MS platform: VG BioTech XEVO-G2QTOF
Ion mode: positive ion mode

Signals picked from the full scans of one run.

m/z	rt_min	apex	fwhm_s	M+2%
263.956	1.15	6.2e2	2	-
440.978	1.15	3.9e2	1	-
439.983	1.15	3.4e2	1	-
193.037	1.15	3.9e2	1	-
277.975	1.15	3.4e2	1	-
407.031	1.16	7.8e2	2	-
263.949	1.16	5.4e2	1	-
142.118	1.16	3.3e2	1	-
134.048	1.16	3.0e2	1	-
201.956	1.16	7.5e2	9	-
232.985	1.16	3.3e2	2	-
263.964	1.16	3.0e2	1	-
141.024	1.16	5.0e2	1	-
95.013	1.16	8.2e2	3	-
193.026	1.16	3.2e2	1	-
394.987	1.17	7.0e2	1	-
68.997	1.17	3.8e2	0	-
263.013	1.17	3.5e2	1	-
435.979	1.17	3.4e2	1	-
172.098	1.17	8.5e2	1	-
148.060	1.17	6.3e2	1	-
407.023	1.17	5.1e2	1	-
439.977	1.17	5.5e2	1	-
381.083	1.17	4.1e2	1	-
440.987	1.17	3.7e2	1	-
391.972	1.17	3.4e2	1	-
187.987	1.17	3.0e2	0	-
277.030	1.18	3.3e2	1	-
291.951	1.18	3.3e2	1	-
287.980	1.18	3.7e2	1	-
212.007	1.18	3.9e2	3	-
158.019	1.18	3.9e2	2	-
141.963	1.18	3.2e2	1	-
172.095	1.19	6.6e2	1	-
142.119	1.19	6.6e2	1	-
435.974	1.19	3.1e2	1	-
215.017	1.19	7.8e2	3	-
72.081	1.19	6.5e2	3	-
394.972	1.19	4.1e2	2	-
212.002	1.19	3.5e2	1	-
141.016	1.19	6.3e2	1	-
439.985	1.19	5.4e2	4	-
128.070	1.19	3.7e2	4	-
141.956	1.19	3.2e2	2	-
193.035	1.20	5.6e2	4	-
335.934	1.20	5.1e2	1	-
131.021	1.20	3.9e2	1	-
174.077	1.20	6.7e2	4	-
130.050	1.20	5.8e2	1	-
186.108	1.20	4.1e2	2	-
309.091	1.20	5.3e2	1	-
201.950	1.20	5.3e2	1	-
141.959	1.20	3.6e2	3	-
409.035	1.21	3.2e2	2	-
439.980	1.21	6.1e2	1	-
142.117	1.21	4.8e2	1	-
440.983	1.21	3.8e2	2	-
124.038	1.21	6.8e2	1	-
112.009	1.21	3.2e2	1	-
68.997	1.21	4.4e2	1	-
172.009	1.21	3.4e2	1	-
407.026	1.22	8.2e2	1	-
263.968	1.22	3.5e2	1	-
179.044	1.22	3.3e2	2	-
335.976	1.22	5.0e2	2	-
409.025	1.22	4.1e2	1	-
391.997	1.22	3.3e2	2	-
215.016	1.23	7.5e2	4	-
309.093	1.23	4.1e2	1	-
193.032	1.23	3.9e2	1	-
158.015	1.23	4.8e2	1	-
391.982	1.23	4.3e2	3	-
256.083	1.23	4.3e2	2	-
130.118	1.23	3.8e2	1	-
148.032	1.23	3.1e2	1	-
682.921	1.23	3.0e2	1	-
335.983	1.24	4.3e2	1	-
291.956	1.24	3.0e2	1	-
335.943	1.24	8.3e2	2	-
439.979	1.24	4.8e2	2	-
347.976	1.24	4.3e2	2	-
142.120	1.25	4.6e2	1	-
309.096	1.25	4.5e2	3	-
68.997	1.25	4.2e2	2	-
189.043	1.26	3.1e2	1	-
172.010	1.26	3.4e2	1	-
263.015	1.26	3.7e2	1	-
115.039	1.27	3.8e2	1	-
277.037	1.27	4.2e2	2	-
335.977	1.28	3.5e2	1	-
291.955	1.28	3.0e2	2	-
189.038	1.28	5.1e2	0	-
130.125	1.28	4.4e2	1	-
158.017	1.28	3.9e2	3	-
277.028	1.28	4.6e2	1	-
172.097	1.29	5.7e2	2	-
148.061	1.29	3.9e2	4	-
130.050	1.29	5.6e2	3	-
381.085	1.29	3.2e2	1	-
438.987	1.29	8.2e2	1	-
